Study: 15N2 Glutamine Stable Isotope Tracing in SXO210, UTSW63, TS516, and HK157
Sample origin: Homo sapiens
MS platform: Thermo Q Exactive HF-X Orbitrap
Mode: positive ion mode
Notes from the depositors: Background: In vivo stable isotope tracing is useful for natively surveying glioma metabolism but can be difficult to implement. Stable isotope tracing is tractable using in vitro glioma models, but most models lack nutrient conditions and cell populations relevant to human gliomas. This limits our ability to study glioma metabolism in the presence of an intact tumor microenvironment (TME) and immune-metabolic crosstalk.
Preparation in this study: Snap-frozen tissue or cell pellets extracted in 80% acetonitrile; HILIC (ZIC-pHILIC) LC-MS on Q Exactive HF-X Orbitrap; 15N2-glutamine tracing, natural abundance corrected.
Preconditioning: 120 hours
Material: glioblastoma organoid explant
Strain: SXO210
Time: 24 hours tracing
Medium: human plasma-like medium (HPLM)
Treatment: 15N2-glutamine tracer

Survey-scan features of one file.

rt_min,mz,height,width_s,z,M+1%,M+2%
5.67,144.065,4.6e4,27,-,-,-
5.67,145.985,3.2e4,21,-,-,-
5.69,94.929,1.6e5,19,-,-,-
5.69,313.142,1.6e5,24,-,-,-
5.69,346.330,1.5e5,6,-,-,-
5.69,123.117,6.9e4,5,-,-,-
5.70,128.953,5.5e5,41,-,-,-
5.70,300.778,1.9e5,14,-,-,-
5.72,334.221,6.3e5,8,1,23,-
5.72,136.096,3.3e5,7,-,-,-
5.72,97.039,1.2e5,17,-,-,-
5.74,149.023,3.5e5,54,-,-,-
5.74,223.063,2.3e5,74,-,-,-
5.74,419.314,1.4e5,19,-,-,-
5.76,160.901,4.1e5,24,-,-,-
5.76,248.058,2.9e5,25,-,-,-
5.76,166.097,2.2e5,12,-,-,-
5.76,239.094,1.8e5,14,-,-,-
5.76,90.055,1.1e5,6,-,-,-
5.76,373.097,1.1e5,8,-,-,-
5.78,225.210,7.0e5,11,-,-,-
5.78,156.042,6.0e5,10,-,-,-
5.78,140.068,5.0e5,6,-,-,-
5.78,145.049,3.1e5,10,-,-,-
5.78,235.164,2.7e5,6,-,-,-
5.78,300.469,1.8e5,15,-,-,-
5.78,458.345,1.6e5,14,-,-,-
5.78,194.117,1.6e5,6,-,-,-
5.80,118.099,1.1e6,7,-,-,-
5.80,176.139,6.3e5,8,-,-,-
5.80,204.131,5.8e5,6,-,-,-
5.80,144.101,4.9e5,10,-,-,-
5.80,118.082,2.9e5,13,-,-,-
5.80,118.076,2.9e5,15,-,-,-
5.80,213.122,1.9e5,56,-,-,-
5.80,100.341,1.2e5,7,-,-,-
5.82,225.213,6.6e5,12,-,-,-
5.82,313.050,4.7e5,7,-,-,-
5.82,332.095,4.7e5,7,-,-,-
5.82,204.067,4.5e5,8,-,-,-
5.82,205.120,3.9e5,13,-,-,-
5.82,235.200,3.9e5,5,-,-,-
5.82,166.122,3.9e5,9,-,-,-
5.82,199.180,3.4e5,20,-,-,-
5.82,188.127,1.7e5,15,-,-,-
5.82,177.134,1.6e5,14,-,-,-
5.82,159.027,1.4e5,8,-,-,-
5.82,84.081,1.3e5,10,-,-,-
5.82,155.081,1.1e5,35,-,-,-
5.84,329.024,3.9e5,8,-,-,-
5.84,559.148,1.7e5,5,-,-,-
5.84,89.071,1.6e5,14,-,-,-
5.84,77.802,1.4e5,11,-,-,-
5.84,102.055,1.0e5,22,-,-,-
5.86,155.053,4.3e5,8,-,-,-
5.86,123.055,2.1e5,23,-,-,-
5.86,262.110,1.8e5,11,-,-,-
5.86,430.087,1.6e5,24,-,-,-
5.86,279.093,1.5e5,10,-,-,-
5.86,77.859,1.4e5,7,-,-,-
5.86,77.848,1.2e5,15,-,-,-
5.88,185.164,1.1e6,14,1,9,-
5.88,117.785,2.9e5,8,-,-,-
5.88,113.107,2.4e5,8,-,-,-
5.88,242.099,2.4e5,7,-,-,-
5.88,130.122,1.7e5,7,-,-,-
5.88,355.069,1.6e5,20,-,-,-
5.90,220.117,7.1e5,8,-,-,-
5.90,161.133,4.2e5,9,-,-,-
5.90,136.021,2.6e5,15,-,-,-
5.90,114.073,2.3e5,14,-,-,-
5.90,376.046,2.1e5,9,-,-,-
5.92,166.107,1.1e6,10,-,-,-
5.92,118.133,7.2e5,5,-,-,-
5.92,615.260,1.8e5,7,-,-,-
5.92,178.122,1.7e5,5,-,-,-
5.93,116.070,2.9e5,10,-,-,-
5.93,116.107,2.5e5,13,-,-,-
5.93,130.108,8.1e4,14,-,-,-
5.95,161.164,3.2e5,13,-,-,-
5.95,420.004,1.3e5,12,-,-,-
5.95,157.096,1.1e5,6,-,-,-
5.95,84.044,9.9e4,62,-,-,-
5.95,404.030,8.5e4,8,-,-,-
5.97,118.099,9.0e5,8,-,-,-
5.97,111.091,5.7e5,10,-,-,-
5.97,378.871,2.6e5,9,-,-,-
5.97,105.042,2.5e5,67,-,-,-
5.97,125.107,1.9e5,20,-,-,-
5.97,319.053,1.2e5,9,-,-,-
5.97,410.819,1.2e5,9,-,-,-
5.97,113.071,1.2e5,22,-,-,-
5.97,85.076,9.6e4,7,-,-,-
5.97,195.122,7.7e4,13,-,-,-
5.97,172.116,7.7e4,3,-,-,-
5.97,103.123,7.3e4,5,-,-,-
5.99,107.966,7.4e5,9,-,-,-
5.99,123.940,4.4e5,13,-,-,-
5.99,72.081,3.4e5,21,-,-,-
5.99,208.918,3.1e5,12,-,-,-
5.99,309.868,3.0e5,12,-,-,-
5.99,148.096,2.6e5,9,-,-,-
5.99,479.823,1.7e5,8,-,-,-
5.99,224.891,1.6e5,10,-,-,-
5.99,74.098,1.3e5,7,-,-,-
5.99,74.099,1.3e5,5,-,-,-
5.99,463.849,1.2e5,8,-,-,-
5.99,162.112,1.2e5,7,-,-,-
5.99,504.981,9.5e4,9,-,-,-
5.99,377.228,8.2e4,9,-,-,-
5.99,446.071,6.8e4,9,-,-,-
6.01,139.914,3.1e5,14,-,-,-
6.01,192.944,1.9e5,10,-,-,-
6.01,394.846,1.8e5,9,-,-,-
6.01,277.921,1.8e5,8,-,-,-
6.01,335.104,1.3e5,7,-,-,-
6.01,80.049,1.2e5,23,-,-,-
6.01,362.898,1.1e5,9,-,-,-
6.01,580.775,9.2e4,7,-,-,-
6.01,145.985,4.3e4,16,-,-,-
6.03,293.894,3.2e5,10,-,-,-
6.03,72.081,1.3e5,14,-,-,-
6.03,325.842,1.1e5,7,-,-,-
6.03,99.091,9.4e4,9,-,-,-
6.03,460.237,4.9e4,8,-,-,-
6.03,452.319,4.1e4,14,-,-,-
6.05,133.133,7.8e5,10,-,-,-
6.05,138.054,1.7e5,9,-,-,-
6.05,187.057,1.2e5,8,-,-,-
6.05,322.076,9.6e4,6,-,-,-
6.05,297.081,8.4e4,51,-,-,-
6.05,564.800,7.6e4,7,-,-,-
6.05,155.154,4.8e4,8,-,-,-
6.05,122.547,3.8e4,7,-,-,-
6.07,134.117,6.7e5,21,1,6,-
6.07,320.205,3.1e5,7,1,18,-
6.07,184.002,1.4e5,13,-,-,-
6.07,94.065,8.7e4,12,-,-,-
6.07,248.910,6.9e4,6,-,-,-
6.07,189.969,4.9e4,6,-,-,-
6.07,81.070,4.7e4,14,-,-,-
6.07,158.117,3.4e4,20,-,-,-
6.09,190.107,3.2e5,7,-,-,-
6.09,87.091,1.4e5,9,-,-,-
6.09,117.102,1.4e5,17,-,-,-
6.09,142.097,4.6e4,14,-,-,-
6.11,165.050,6.4e5,13,-,-,-
6.11,163.933,4.7e4,13,-,-,-
6.11,118.064,4.0e4,7,-,-,-
6.11,203.138,3.6e4,20,-,-,-
6.13,104.107,1.1e6,12,1,2,-
6.13,160.096,1.2e5,12,-,-,-
6.13,127.050,5.7e4,5,-,-,-
6.13,179.063,4.4e4,15,-,-,-
6.15,101.107,1.6e5,13,-,-,-
6.15,282.048,7.9e4,7,-,-,-
6.15,440.309,7.8e4,12,-,-,-
6.15,180.101,4.5e4,9,-,-,-
6.17,112.050,9.4e5,9,-,-,-
6.17,160.901,5.3e5,6,-,-,-
6.17,222.083,4.2e4,28,-,-,-
6.19,244.092,3.8e5,8,-,-,-
6.19,266.073,1.6e5,9,-,-,-
6.19,212.100,9.2e4,26,-,-,-
6.21,165.050,6.9e5,7,-,-,-
6.21,71.060,9.7e4,46,-,-,-
6.21,212.098,9.5e4,13,-,-,-
6.21,194.102,7.3e4,10,-,-,-
6.21,176.091,5.8e4,6,-,-,-
6.21,249.122,3.9e4,38,-,-,-
6.21,113.090,3.5e4,33,-,-,-
6.21,185.128,3.5e4,7,-,-,-
6.21,146.018,3.5e4,44,-,-,-
6.21,188.128,3.4e4,10,-,-,-
6.21,167.081,3.3e4,9,-,-,-
6.22,118.090,9.5e4,7,-,-,-
6.22,208.132,3.8e4,6,-,-,-
6.22,153.063,3.5e4,13,-,-,-
6.22,154.044,3.4e4,24,-,-,-
6.24,188.070,6.6e5,12,1,12,-
6.24,181.031,6.6e4,14,-,-,-
6.24,209.993,3.3e4,13,-,-,-
6.26,205.097,8.0e5,10,1,9,-
6.26,146.060,4.9e4,9,-,-,-
6.26,416.210,4.5e4,13,-,-,-
6.26,249.059,4.3e4,14,-,-,-
6.26,123.091,3.6e4,24,-,-,-
6.28,150.058,5.6e5,3,-,-,-
6.28,98.071,4.3e4,31,-,-,-
6.28,265.176,3.5e4,7,-,-,-
6.28,103.956,3.5e4,14,-,-,-
6.28,200.042,3.1e4,16,-,-,-
6.30,212.101,7.6e4,16,-,-,-
6.30,198.160,4.0e4,17,-,-,-
6.30,144.065,3.7e4,24,-,-,-
6.30,391.282,3.6e4,31,-,-,-
6.30,384.918,3.5e4,10,-,-,-
6.32,165.050,7.9e5,6,1,8,-
6.32,135.002,8.9e4,6,-,-,-
6.32,118.065,6.2e4,23,-,-,-
